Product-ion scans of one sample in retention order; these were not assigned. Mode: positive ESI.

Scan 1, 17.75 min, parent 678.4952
* 535.4593 ... 121
* 536.5619 ... 177
* 537.4307 ... 1000

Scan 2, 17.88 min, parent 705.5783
* 184.0731 ... 1000
* 185.0767 ... 259
* 186.0774 ... 115

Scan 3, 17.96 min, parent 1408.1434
* 703.4911 ... 872
* 704.4568 ... 1000
* 705.4315 ... 205
* 717.5074 ... 32
* 718.5770 ... 48
* 886.5073 ... 540
* 887.4971 ... 763
* 888.4717 ... 193

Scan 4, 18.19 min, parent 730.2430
* 184.0646 ... 214
* 237.0777 ... 195
* 680.2404 ... 78
* 681.1823 ... 1000

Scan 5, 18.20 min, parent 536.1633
* 147.0657 ... 200
* 149.0448 ... 361
* 221.0843 ... 136
* 223.0637 ... 89
* 281.0511 ... 1000
* 299.0615 ... 464
* 326.9657 ... 138
* 341.0177 ... 169
* 344.9761 ... 111
* 359.0285 ... 78
* 415.0366 ... 473
* 503.1078 ... 32

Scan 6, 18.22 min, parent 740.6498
* 183.9528 ... 1000
* 184.9589 ... 270
* 185.9921 ... 100
* 599.5092 ... 40
* 722.5313 ... 105

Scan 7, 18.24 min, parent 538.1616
* 147.0654 ... 330
* 149.0446 ... 604
* 151.0413 ... 168
* 221.0842 ... 141
* 281.0508 ... 878
* 282.0513 ... 412
* 283.0480 ... 1000
* 299.0609 ... 393
* 300.0620 ... 179
* 301.0587 ... 444
* 328.9630 ... 151
* 343.0151 ... 212
* 346.9737 ... 146
* 417.0339 ... 761

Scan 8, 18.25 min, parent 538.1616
* 281.0582 ... 112
* 282.0661 ... 51
* 283.0383 ... 152
* 505.0161 ... 464
* 521.0385 ... 1000

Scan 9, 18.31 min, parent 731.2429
* 184.0730 ... 1000
* 185.0765 ... 139
* 237.0790 ... 854
* 238.0796 ... 382
* 311.0978 ... 42
* 312.0982 ... 36

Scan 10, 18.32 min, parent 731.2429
* 184.0025 ... 419
* 184.9984 ... 80
* 237.0609 ... 115
* 238.1307 ... 58
* 681.2568 ... 95
* 682.1114 ... 1000

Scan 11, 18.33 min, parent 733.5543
* 183.9906 ... 889
* 184.9952 ... 152
* 237.1013 ... 63
* 238.0725 ... 54
* 239.0403 ... 44
* 683.1964 ... 87
* 684.0932 ... 1000

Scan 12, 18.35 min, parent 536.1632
* 147.0656 ... 204
* 149.0447 ... 344
* 221.0842 ... 126
* 223.0636 ... 88
* 239.0949 ... 30
* 281.0509 ... 1000
* 299.0613 ... 447
* 326.9656 ... 132
* 341.0175 ... 161
* 344.9759 ... 110
* 359.0282 ... 66
* 415.0363 ... 452

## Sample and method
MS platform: LTQ Velos ETD
Run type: pooled QC
Method: LC-MS/MS lipidomics positive mode
Dataset: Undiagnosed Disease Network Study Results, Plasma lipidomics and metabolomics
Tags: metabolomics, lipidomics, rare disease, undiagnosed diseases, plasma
